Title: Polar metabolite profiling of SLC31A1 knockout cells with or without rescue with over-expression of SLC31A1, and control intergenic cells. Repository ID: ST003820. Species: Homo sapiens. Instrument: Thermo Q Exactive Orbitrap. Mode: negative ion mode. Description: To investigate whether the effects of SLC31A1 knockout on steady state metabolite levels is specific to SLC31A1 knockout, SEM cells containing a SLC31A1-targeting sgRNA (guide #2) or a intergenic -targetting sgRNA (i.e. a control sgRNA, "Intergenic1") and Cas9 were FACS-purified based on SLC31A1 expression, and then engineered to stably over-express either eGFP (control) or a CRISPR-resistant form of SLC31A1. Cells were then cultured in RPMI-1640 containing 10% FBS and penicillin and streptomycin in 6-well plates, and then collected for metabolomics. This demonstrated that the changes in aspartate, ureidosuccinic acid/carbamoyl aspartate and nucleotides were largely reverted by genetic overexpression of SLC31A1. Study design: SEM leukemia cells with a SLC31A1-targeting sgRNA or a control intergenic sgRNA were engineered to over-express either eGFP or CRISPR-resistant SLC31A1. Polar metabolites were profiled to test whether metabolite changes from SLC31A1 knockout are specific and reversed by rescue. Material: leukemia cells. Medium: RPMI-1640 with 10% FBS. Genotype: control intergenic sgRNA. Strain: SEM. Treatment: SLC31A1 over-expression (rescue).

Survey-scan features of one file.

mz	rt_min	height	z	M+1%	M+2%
206.067	8.81	1.2e6	-	-	-
146.046	8.81	7.8e5	-	-	-
293.998	8.81	6.6e5	-	-	-
236.928	8.81	5.5e5	-	-	-
243.062	8.81	4.7e5	-	-	-
371.975	8.81	4.5e5	-	-	-
226.039	8.81	4.3e5	-	-	-
263.041	8.83	1.1e6	-	-	-
282.034	8.83	4.2e5	-	-	-
209.934	8.83	2.5e6	-	-	-
251.004	8.83	1.9e6	-	-	-
336.899	8.83	1.6e6	-	-	-
372.971	8.83	1.6e6	1	17	-
233.924	8.83	1.4e6	-	-	-
154.947	8.83	1.2e6	-	-	-
270.899	8.83	1.1e6	-	-	-
250.057	8.83	9.4e5	-	-	-
72.943	8.83	9.1e5	-	-	-
144.030	8.83	8.9e5	-	-	-
354.877	8.83	8.8e5	-	-	-
174.041	8.83	8.7e5	-	-	-
390.983	8.83	8.3e5	-	-	-
134.890	8.83	8.1e5	-	-	-
212.929	8.83	8.0e5	-	-	-
304.069	8.83	7.9e5	-	-	-
111.009	8.83	7.7e5	-	-	-
310.971	8.83	7.1e5	-	-	-
191.068	8.83	6.8e5	-	-	-
289.909	8.83	5.9e5	-	-	-
428.966	8.83	5.9e5	-	-	-
70.946	8.83	5.8e5	-	-	-
228.051	8.83	5.3e5	-	-	-
440.152	8.83	5.3e5	-	-	-
188.056	8.83	5.2e5	-	-	-
99.020	8.83	5.2e5	-	-	-
292.892	8.83	5.0e5	-	-	-
352.876	8.83	4.9e5	-	-	-
350.876	8.83	4.8e5	-	-	-
290.906	8.83	4.5e5	-	-	-
184.025	8.83	4.3e5	-	-	-
409.987	8.83	3.9e5	-	-	-
269.901	8.83	3.5e5	-	-	-
235.931	8.83	3.1e5	-	-	-
166.835	8.86	2.4e6	-	-	-
130.062	8.86	1.9e6	-	-	-
143.010	8.86	1.8e6	-	-	-
74.025	8.86	1.0e6	-	-	-
168.832	8.86	1.0e6	-	-	-
231.051	8.86	7.9e5	-	-	-
364.042	8.86	7.1e5	-	-	-
318.010	8.86	6.9e5	-	-	-
348.877	8.86	6.2e5	-	-	-
228.063	8.86	4.9e5	-	-	-
250.007	8.86	4.4e5	-	-	-
247.046	8.86	4.3e5	-	-	-
104.035	8.86	4.2e5	-	-	-
378.073	8.86	4.0e5	-	-	-
231.972	8.86	3.6e5	-	-	-
309.985	8.86	3.5e5	-	-	-
257.059	8.86	3.2e5	-	-	-
391.034	8.88	3.0e6	-	-	-
439.149	8.88	2.2e6	-	-	-
318.064	8.88	9.4e5	-	-	-
290.069	8.88	6.2e5	-	-	-
166.028	8.89	3.7e6	-	-	-
147.030	8.89	2.8e6	-	-	-
234.062	8.89	2.7e6	-	-	-
162.041	8.89	2.0e6	-	-	-
218.067	8.89	2.0e6	-	-	-
294.994	8.89	1.9e6	-	-	-
237.062	8.89	1.9e6	-	-	-
236.078	8.89	1.2e6	-	-	-
127.004	8.89	1.1e6	-	-	-
168.025	8.89	9.8e5	-	-	-
183.007	8.89	9.7e5	-	-	-
342.961	8.89	9.6e5	-	-	-
170.057	8.89	9.1e5	-	-	-
313.062	8.89	9.0e5	-	-	-
275.093	8.89	8.3e5	-	-	-
157.014	8.89	7.8e5	-	-	-
162.070	8.89	7.7e5	-	-	-
262.074	8.89	7.5e5	-	-	-
321.003	8.89	7.4e5	-	-	-
168.836	8.89	7.2e5	-	-	-
350.031	8.89	6.9e5	-	-	-
103.999	8.89	6.7e5	-	-	-
141.019	8.89	6.5e5	-	-	-
390.037	8.89	6.4e5	-	-	-
283.023	8.89	6.1e5	-	-	-
288.053	8.89	6.0e5	1	15	-
245.031	8.89	5.9e5	-	-	-
176.057	8.89	5.9e5	-	-	-
187.073	8.89	5.9e5	-	-	-
202.029	8.89	5.5e5	-	-	-
363.997	8.89	5.2e5	-	-	-
230.067	8.89	4.3e5	-	-	-
350.078	8.89	4.2e5	-	-	-
265.057	8.89	4.1e5	-	-	-
264.073	8.89	4.0e5	-	-	-
244.988	8.89	4.0e5	-	-	-
